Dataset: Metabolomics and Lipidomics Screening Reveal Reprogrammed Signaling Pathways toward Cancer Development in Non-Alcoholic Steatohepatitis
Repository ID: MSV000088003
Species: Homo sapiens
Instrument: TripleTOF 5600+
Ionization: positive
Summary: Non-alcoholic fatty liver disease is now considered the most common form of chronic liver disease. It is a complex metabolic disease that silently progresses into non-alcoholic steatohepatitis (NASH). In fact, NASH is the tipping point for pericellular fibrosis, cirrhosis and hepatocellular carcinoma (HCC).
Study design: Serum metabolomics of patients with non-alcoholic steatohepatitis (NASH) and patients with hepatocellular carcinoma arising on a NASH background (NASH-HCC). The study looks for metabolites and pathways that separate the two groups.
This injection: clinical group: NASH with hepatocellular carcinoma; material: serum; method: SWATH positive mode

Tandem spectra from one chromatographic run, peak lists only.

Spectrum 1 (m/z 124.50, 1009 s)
strong (>30%): 118.084 58.064
medium (5-30%): 122.095 121.026 120.081 115.051 109.008 108.080 107.070 106.060 103.056 93.054 91.052 89.059 79.051 78.036 77.037 73.064 72.081 65.038 59.070 59.048 55.052
weak (<5%): 119.085 116.062 114.091 93.032 70.064

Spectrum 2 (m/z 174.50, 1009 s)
strong (>30%): 163.122 158.152 149.022 135.105 135.044
medium (5-30%): 172.100 163.040 162.114 158.094 157.083 155.104 153.088 153.063 152.140 143.083 133.061 131.085 130.062 119.085 107.048 105.069 102.091 93.066 91.052 79.054 59.048 57.069 55.054

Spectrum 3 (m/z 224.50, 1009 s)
strong (>30%): 220.182 209.152 207.158 205.156 165.126 159.064 149.021 91.052
medium (5-30%): 219.172 219.128 217.107 214.249 206.161 197.092 194.099 191.143 179.067 178.123 177.051 173.079 165.052 135.079 133.102 121.099 121.026 107.082 95.083 93.067

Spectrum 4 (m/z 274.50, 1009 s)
strong (>30%): 149.024
medium (5-30%): 270.316 256.302 251.166 209.153 205.087 150.028 135.081
weak (<5%): 271.322 263.164 257.302 252.171 223.096 219.139 201.052 133.097 121.030 57.070

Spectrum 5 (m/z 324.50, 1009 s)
strong (>30%): 255.124 181.050
medium (5-30%): 311.186 304.302 293.214 256.126 199.059 182.053 165.090 153.055 137.059 109.064
weak (<5%): 312.330 312.189 308.221 301.184 295.222 283.171 275.200 273.167 251.188 206.155 135.045 125.061 91.055 81.069 79.054 57.071

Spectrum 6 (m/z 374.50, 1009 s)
strong (>30%): 372.310 367.152 365.290 351.178
medium (5-30%): 371.234 370.280 369.276 369.151 368.156 366.295 355.244 355.076 353.209 352.180 337.252 333.208 331.251 327.254 313.235 301.218 231.190 206.153 175.132 173.153 149.021 115.112 85.028 59.049

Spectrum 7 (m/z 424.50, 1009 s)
strong (>30%): 422.322 403.240 387.288 370.282 369.277
medium (5-30%): 421.263 415.290 413.287 409.298 409.189 407.283 405.299 405.108 404.248 397.310 391.281 389.277 388.296 371.273 357.283 355.266 353.246 337.251 319.239 241.182 213.161 185.114 133.097

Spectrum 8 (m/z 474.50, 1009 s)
strong (>30%): 461.280 460.279 337.271
medium (5-30%): 471.275 466.337 465.319 464.285 463.324 463.252 462.273 457.236 449.293 447.126 446.121 445.116 429.303 429.083 342.015 341.015 338.276 306.276 221.081 207.100 195.137 184.070 157.120 147.066 135.115

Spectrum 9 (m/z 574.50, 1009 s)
strong (>30%): 568.341 560.300 559.300 558.295 500.226 499.223
medium (5-30%): 569.345 561.302 520.343 501.223 464.283 184.073 104.107
weak (<5%): 570.346 562.309 554.210 550.327 521.343 502.227 465.290 105.111 86.096

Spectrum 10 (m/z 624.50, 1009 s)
strong (>30%): 617.181 616.175
medium (5-30%): 618.185 615.188 614.180 558.297 558.166 557.161
weak (<5%): 619.183 610.183 606.296 559.297

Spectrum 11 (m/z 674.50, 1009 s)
strong (>30%): 617.178 616.174
medium (5-30%): 672.140 661.284 655.135 654.132 638.159 618.180 614.180 610.140
weak (<5%): 662.290 652.135 639.152 619.176 615.180 611.141 558.289 557.163 313.153

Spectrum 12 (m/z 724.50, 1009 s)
strong (>30%): 701.137 656.135 655.136 616.179 558.297
medium (5-30%): 722.118 707.427 706.146 703.139 702.133 700.136 693.090 692.091 676.117 674.147 673.140 672.140 657.140 654.123 648.100 618.178 617.177 612.155 611.147 610.138 559.298 542.316 537.116

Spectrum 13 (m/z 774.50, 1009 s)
strong (>30%): 617.184 616.178 559.297 558.298
medium (5-30%): 771.200 770.517 768.346 767.481 766.026 764.124 763.194 761.398 761.237 759.389 759.227 758.226 756.540 756.456 753.288 752.489 752.057 751.469 750.042 560.295 542.331 499.217 401.342 184.072

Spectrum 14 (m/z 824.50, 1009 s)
strong (>30%): 654.126 616.171 559.292 558.292 542.323
medium (5-30%): 822.497 820.532 817.483 816.457 814.509 811.377 809.365 807.566 806.562 801.409 776.044 768.031 672.146 656.146 655.141 638.154 617.178 610.143 560.290 543.328 520.336 499.222 429.369

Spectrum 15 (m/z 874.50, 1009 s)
strong (>30%): 616.179 559.301 558.297 542.321
medium (5-30%): 617.178 560.297 543.327 520.346 499.220
weak (<5%): 872.525 872.211 870.345 869.513 868.563 868.494 862.592 861.485 860.394 674.236 654.131 618.185 582.318 561.297 554.200 544.320 521.337 500.227 478.269

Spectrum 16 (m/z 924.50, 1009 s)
strong (>30%): 616.174 559.295 558.293
medium (5-30%): 921.999 921.494 920.356 918.584 916.590 915.959 915.537 915.440 914.164 913.978 909.479 908.440 905.520 903.394 766.019 655.124 654.129 618.172 617.172 615.181 560.305 543.318 542.312 520.340 499.224

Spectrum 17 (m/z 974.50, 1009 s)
strong (>30%): 559.300 558.297 542.322 520.341
medium (5-30%): 967.345 966.355 965.354 964.335 655.146 654.135 618.194 617.177 616.176 560.302 543.324 521.343 499.225
weak (<5%): 971.415 969.377 968.382 965.626 964.611 962.301 959.436 955.562 953.385 610.150 544.334

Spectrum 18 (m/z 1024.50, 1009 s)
strong (>30%): 559.300 558.296 520.341
medium (5-30%): 1022.651 1021.594 617.175 616.176 560.301 543.325 542.324 522.342 521.342 499.224
weak (<5%): 1020.608 1020.314 1019.634 1014.631 1011.557 1010.627 1008.584 1007.591 1006.580 1003.481 1003.339 1002.432 699.237 614.184 561.299

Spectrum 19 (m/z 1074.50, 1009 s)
strong (>30%): 1062.661 1061.652 616.179 559.299 558.296
medium (5-30%): 1067.559 1066.498 1064.673 1064.473 1063.657 1062.515 1057.551 618.189 617.179 560.298 543.324 542.315 520.337 499.232
weak (<5%): 1071.534 1070.613 1070.449 1068.596 1066.677 1065.650 1061.425 1056.695 1052.607

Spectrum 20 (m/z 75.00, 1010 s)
strong (>30%): 59.049
medium (5-30%): 72.082 69.043 61.032 60.081 60.047 58.062 53.039 53.001
weak (<5%): 72.045 70.064 65.037 54.003

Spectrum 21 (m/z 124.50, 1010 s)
strong (>30%): 118.086 65.037 59.048 58.064
medium (5-30%): 122.094 121.028 120.081 114.088 109.005 108.077 107.071 106.064 103.052 94.061 93.055 93.030 91.052 79.052 78.039 77.038 73.064 72.081 70.066 67.050 59.071 58.030 57.070 55.053

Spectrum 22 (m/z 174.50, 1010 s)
strong (>30%): 158.153 149.022 135.042
medium (5-30%): 170.098 165.067 162.110 159.072 156.075 151.120 150.122 149.110 131.082 121.103 117.090 115.053 107.083 107.046 105.068 103.046 93.064 91.052 89.060 81.068 79.052 77.035 73.063 65.037 55.053

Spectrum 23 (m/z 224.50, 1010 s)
strong (>30%): 220.180 217.107 205.157 165.126 165.054 149.021
medium (5-30%): 222.107 219.175 218.168 214.251 214.089 209.150 207.168 206.163 181.092 177.123 173.085 159.062 145.101 135.079 121.103 121.064 119.083 105.068 95.083 93.068 91.052 77.037

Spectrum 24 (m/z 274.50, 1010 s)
strong (>30%): 149.021
medium (5-30%): 270.316 256.298 252.169 251.162 209.151 205.087 150.024 135.078 57.069
weak (<5%): 271.312 258.185 257.300 219.133 201.047 191.138 181.050 133.097 121.099 121.027 95.084

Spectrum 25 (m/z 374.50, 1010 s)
strong (>30%): 372.309 367.149 365.288 351.177
medium (5-30%): 372.098 371.233 369.275 369.151 368.153 366.293 364.246 363.254 355.067 352.178 345.246 333.206 332.258 331.244 313.238 206.154 173.151 165.089 149.021 131.083 117.089 115.111 85.027 59.047

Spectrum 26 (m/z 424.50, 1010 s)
strong (>30%): 422.324 403.245 387.292 369.279
medium (5-30%): 421.199 419.227 415.306 414.300 413.310 413.252 410.288 409.287 409.176 408.293 407.113 406.281 405.300 404.249 389.286 388.297 371.291 370.280 357.275 355.258 337.250 315.249 213.165 133.099

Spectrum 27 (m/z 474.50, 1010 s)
strong (>30%): 465.336 464.288 461.273 460.285 337.275
medium (5-30%): 466.347 465.259 463.332 463.266 462.264 459.309 457.236 449.288 445.115 431.308 429.309 429.081 413.294 342.022 341.020 339.278 338.276 306.281 195.136 184.074 157.120 147.069 135.115

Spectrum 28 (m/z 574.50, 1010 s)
strong (>30%): 568.337 560.293 559.295 558.289 499.218
medium (5-30%): 569.342 561.293 520.336 501.221 500.222 464.281 184.071 104.105
weak (<5%): 570.341 566.319 563.314 562.298 550.325 523.217 521.340 502.223 465.283 105.108 86.095

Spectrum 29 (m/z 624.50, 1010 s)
strong (>30%): 617.177 616.171
medium (5-30%): 618.179 614.177 558.292 557.159
weak (<5%): 619.183 615.184 610.177 606.296 559.295 558.164

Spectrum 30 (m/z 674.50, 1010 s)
strong (>30%): 617.177 616.174
medium (5-30%): 672.138 661.282 655.132 654.130 618.179 614.181 610.140
weak (<5%): 662.291 639.151 638.159 615.182 611.137 558.290 557.159 313.154
